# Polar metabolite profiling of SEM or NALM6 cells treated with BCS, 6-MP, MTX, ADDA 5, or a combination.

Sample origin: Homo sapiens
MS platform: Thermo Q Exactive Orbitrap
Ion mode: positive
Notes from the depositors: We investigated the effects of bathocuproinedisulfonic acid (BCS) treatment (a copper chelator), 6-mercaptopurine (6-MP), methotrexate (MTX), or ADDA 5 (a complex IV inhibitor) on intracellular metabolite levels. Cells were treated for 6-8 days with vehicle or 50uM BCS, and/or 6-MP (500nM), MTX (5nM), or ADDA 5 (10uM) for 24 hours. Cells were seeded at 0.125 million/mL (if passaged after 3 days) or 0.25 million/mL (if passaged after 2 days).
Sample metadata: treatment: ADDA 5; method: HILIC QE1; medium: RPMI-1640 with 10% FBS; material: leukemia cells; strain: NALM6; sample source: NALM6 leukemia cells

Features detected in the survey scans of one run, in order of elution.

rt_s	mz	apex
656	365.026	3.6e4
656	125.038	3.5e4
656	233.085	3.3e4
656	192.076	3.1e4
657	307.077	5.7e5
657	156.990	5.0e5
657	154.990	4.2e5
657	156.076	3.7e5
657	164.067	3.6e5
657	247.056	3.5e5
657	124.082	2.8e5
657	124.083	2.6e5
657	123.040	2.6e5
657	228.975	2.3e5
657	366.066	2.2e5
657	270.001	2.1e5
657	158.986	2.0e5
657	195.025	1.6e5
657	198.017	1.6e5
657	174.997	1.3e5
657	226.974	1.3e5
657	199.015	1.1e5
657	172.024	1.1e5
657	169.977	8.2e4
657	200.012	7.5e4
657	271.997	7.2e4
657	360.053	6.6e4
657	141.051	6.4e4
657	236.051	5.8e4
657	213.035	5.6e4
657	113.963	5.5e4
657	199.107	5.4e4
657	319.065	5.3e4
657	388.048	5.3e4
657	197.001	5.1e4
657	289.066	4.8e4
657	263.050	4.6e4
657	141.983	4.4e4
657	260.185	4.4e4
657	193.008	4.3e4
657	240.050	4.2e4
657	116.107	4.0e4
657	330.336	3.9e4
657	227.102	3.8e4
657	355.098	3.8e4
657	337.076	3.7e4
657	118.065	3.4e4
657	132.102	3.3e4
657	99.055	3.2e4
657	135.055	3.2e4
657	348.055	3.0e4
657	170.081	2.9e4
657	121.076	2.9e4
657	182.044	2.9e4
657	203.102	2.9e4
659	150.026	4.6e4
659	176.082	3.7e4
659	194.045	3.5e4
659	214.180	3.4e4
659	221.055	3.2e4
659	171.040	3.2e4
659	128.070	3.2e4
659	206.066	3.1e4
659	170.045	3.0e4
661	278.120	2.9e4
662	72.068	1.4e5
662	124.094	1.2e5
662	680.479	3.9e4
662	182.190	2.8e4
664	144.065	5.5e5
664	444.031	1.3e5
664	590.088	7.4e4
664	176.103	7.0e4
664	211.002	4.2e4
664	420.318	4.0e4
664	198.185	2.9e4
666	126.055	3.6e5
666	189.196	4.2e4
667	125.084	3.9e5
667	398.109	4.7e4
667	454.096	4.6e4
667	359.058	4.4e4
667	234.148	4.0e4
667	158.117	3.8e4
667	313.118	3.6e4
667	141.029	3.3e4
667	108.044	3.1e4
667	202.143	2.8e4
669	124.050	5.4e4
669	180.095	4.9e4
671	180.078	5.2e4
672	180.079	4.9e4
672	428.083	4.7e4
672	368.165	3.0e4
672	127.058	3.0e4
674	125.090	6.0e5
674	709.647	7.1e4
676	709.791	1.8e5
676	710.363	1.2e5
676	245.077	7.9e4
676	828.756	6.9e4
676	621.193	4.7e4
676	621.317	4.7e4
676	162.083	3.5e4
676	706.224	3.4e4
676	708.509	2.9e4
677	502.002	6.6e5
677	206.083	1.8e5
677	364.098	1.8e5
677	710.220	1.7e5
677	710.077	1.7e5
677	828.088	1.4e5
677	263.087	1.4e5
677	284.060	1.3e5
677	613.125	1.1e5
677	506.943	1.0e5
677	249.071	8.7e4
677	115.039	7.6e4
677	384.076	6.8e4
677	523.971	6.3e4
677	712.219	5.2e4
677	525.280	5.1e4
677	416.985	4.5e4
677	445.382	4.4e4
677	452.246	4.1e4
677	309.227	4.1e4
677	538.894	4.0e4
677	595.244	3.8e4
677	142.938	3.7e4
677	663.452	3.2e4
677	215.081	3.0e4
679	709.934	2.8e5
679	506.959	1.9e5
679	547.971	1.8e5
679	827.921	8.3e4
679	617.822	5.8e4
679	710.507	4.7e4
679	528.940	4.1e4
679	181.083	3.5e4
679	546.047	3.4e4
680	405.009	4.5e4
680	261.993	3.3e4
682	144.065	4.9e5
682	417.969	1.7e5
682	320.061	1.6e5
682	621.443	7.3e4
682	124.097	4.6e4
682	621.567	4.4e4
682	579.920	4.4e4
682	524.955	4.2e4
682	97.991	2.9e4
682	224.055	2.9e4
684	439.938	3.4e4
685	124.125	5.0e4
689	363.066	9.8e4
689	124.050	7.6e4
689	310.008	4.9e4
689	195.135	4.6e4
689	322.992	4.3e4
690	278.087	4.4e5
690	296.097	4.3e5
690	231.097	2.4e5
690	321.092	2.2e5
690	249.108	1.7e5
690	277.103	1.3e5
690	319.077	8.5e4
690	257.076	7.2e4
690	303.082	6.2e4
690	362.082	5.7e4
690	293.097	5.1e4
690	602.019	4.6e4
690	712.361	4.4e4
690	157.061	4.3e4
690	606.083	4.1e4
690	233.076	3.2e4
697	302.244	3.2e4
700	125.084	5.6e5
700	144.065	3.6e5
700	124.093	1.9e5
700	114.066	1.8e5
700	76.039	1.5e5
700	124.123	1.1e5
700	112.050	7.8e4
700	119.085	7.4e4
700	205.086	5.7e4
700	195.135	3.3e4
700	166.064	2.8e4
702	483.991	4.3e5
702	361.039	6.4e4
702	505.974	3.7e4
702	283.063	3.7e4
702	378.066	3.6e4
702	359.058	3.3e4
702	383.021	3.3e4
703	505.959	3.9e4
703	370.273	3.8e4
703	404.025	3.3e4
705	175.180	3.0e4
707	125.084	2.8e5
707	119.085	5.8e4
707	241.027	3.9e4
708	98.071	7.0e5
708	278.086	6.0e5
708	74.096	5.9e5
708	296.097	5.2e5
708	102.055	3.2e5
708	231.097	3.0e5
708	321.092	2.9e5
708	249.108	2.9e5
708	111.091	2.6e5
708	275.087	1.9e5
708	277.102	1.8e5
708	120.065	1.5e5
708	284.069	1.5e5
708	314.107	1.1e5
708	295.113	1.1e5
708	84.044	8.9e4
708	257.076	7.5e4
708	255.043	7.4e4
708	259.092	6.7e4
708	129.066	6.1e4
708	300.069	5.8e4
708	430.091	5.5e4
708	293.097	4.9e4
708	191.066	4.8e4
708	347.071	4.7e4
708	229.081	4.2e4
708	252.993	4.2e4
708	115.039	4.2e4
708	132.065	3.9e4
708	233.076	3.8e4
708	194.084	3.7e4
708	169.060	3.7e4
708	127.086	3.5e4
708	393.290	3.5e4
708	392.082	3.5e4
708	320.001	3.4e4
708	133.079	2.9e4
708	364.087	2.9e4
708	406.058	2.8e4
710	306.093	2.2e5
710	328.075	1.2e5
710	263.087	1.2e5
710	407.985	6.1e4
710	243.965	5.9e4
710	573.046	3.6e4
710	337.076	3.1e4
712	480.098	1.0e5
712	402.087	9.3e4
712	640.044	8.4e4
712	407.043	8.4e4
712	181.990	3.9e4
712	364.098	3.5e4
712	360.055	3.1e4
713	146.165	6.7e4
715	136.062	6.4e5
715	124.050	5.1e4
715	189.159	3.8e4
716	125.084	2.5e5
716	124.097	4.1e4
720	333.092	4.5e4
721	296.097	5.6e5
721	231.097	5.2e5
721	249.108	3.8e5
721	321.092	3.3e5
721	277.102	3.0e5
721	275.087	2.4e5
721	213.087	1.8e5
721	295.113	1.5e5
721	203.102	1.2e5
721	257.076	1.1e5
721	303.082	1.1e5
721	216.086	1.0e5
721	203.066	9.0e4
721	143.081	8.9e4
721	230.113	8.6e4
721	173.092	8.5e4
721	167.074	8.1e4
721	215.102	7.7e4
721	241.081	7.6e4
721	189.087	7.1e4
721	260.076	7.0e4
721	319.077	6.9e4
721	293.097	6.7e4
721	217.081	4.3e4
721	157.097	3.9e4
721	159.076	3.8e4
721	218.066	3.4e4
721	226.121	3.4e4
721	225.086	3.2e4
723	828.089	6.7e4
723	124.125	2.9e4
725	369.249	7.3e4
726	334.076	9.3e4
726	710.363	3.6e4
728	147.076	5.6e5
728	709.934	9.9e4
731	828.421	7.1e4
731	133.097	7.1e4
731	536.005	3.8e4
733	98.071	7.1e5
733	385.037	4.3e5
733	144.065	2.2e5
733	380.082	1.6e5
733	258.110	1.3e5
733	118.079	1.3e5
733	116.070	1.1e5
733	545.981	8.1e4
733	156.990	7.8e4
733	162.961	6.4e4
733	190.034	3.7e4
733	110.071	3.1e4
733	181.014	3.0e4
733	168.029	2.9e4
735	363.055	6.4e5
735	124.090	1.8e5
735	124.082	1.7e5
735	119.085	7.4e4
735	386.071	6.2e4
735	198.017	5.2e4
735	409.116	4.1e4
735	317.050	4.1e4
735	139.988	3.9e4
735	158.986	3.2e4
735	124.099	2.8e4
739	523.997	5.4e5
739	408.113	2.2e5
739	100.063	1.8e5
739	345.045	1.5e5
739	401.011	1.5e5
739	152.056	6.3e4
739	563.977	5.7e4
739	358.076	4.3e4
739	99.074	3.6e4
739	618.942	3.2e4
739	339.055	3.1e4
739	171.028	2.8e4
743	99.079	3.6e5
743	347.072	1.1e5
743	709.790	5.7e4
743	444.031	5.0e4
749	99.079	4.4e5
749	124.124	3.7e4
751	100.063	2.5e5
751	124.082	1.9e5
751	72.068	8.1e4
751	124.096	4.7e4
756	144.102	4.7e4
759	83.060	2.8e5
759	75.055	2.2e5
759	366.066	1.0e5
759	371.021	8.6e4
759	161.128	7.5e4
759	152.056	7.1e4
759	393.003	4.1e4
759	499.986	3.3e4
759	221.076	3.0e4
761	99.079	3.0e5
761	124.082	1.7e5
761	118.079	1.0e5
761	114.066	9.7e4
761	119.085	9.4e4
761	722.509	6.9e4
761	710.076	6.8e4
761	124.123	5.1e4
761	190.034	3.2e4
762	126.093	3.6e4
767	234.982	3.2e4
769	124.051	3.1e4
772	98.071	4.6e5
772	133.079	2.9e4
776	125.084	2.5e5
777	347.071	4.4e4
787	714.893	3.4e4
789	99.079	4.8e5
789	83.060	4.2e5
789	111.091	3.6e5
789	100.063	3.1e5
789	75.055	2.7e5
789	124.082	1.6e5
789	85.039	1.5e5
789	101.071	1.0e5
789	84.044	7.2e4
789	503.230	6.4e4
789	452.246	4.6e4
789	548.228	4.5e4
789	615.032	3.8e4
789	286.097	2.9e4
789	225.071	2.9e4
790	779.608	3.7e4
790	401.050	3.0e4
790	348.071	2.9e4
794	240.050	7.8e4
794	267.083	3.7e4
794	338.071	2.9e4
795	276.071	5.2e5
795	366.040	5.1e5
795	147.112	4.6e5
795	194.044	4.4e5
795	212.055	3.9e5
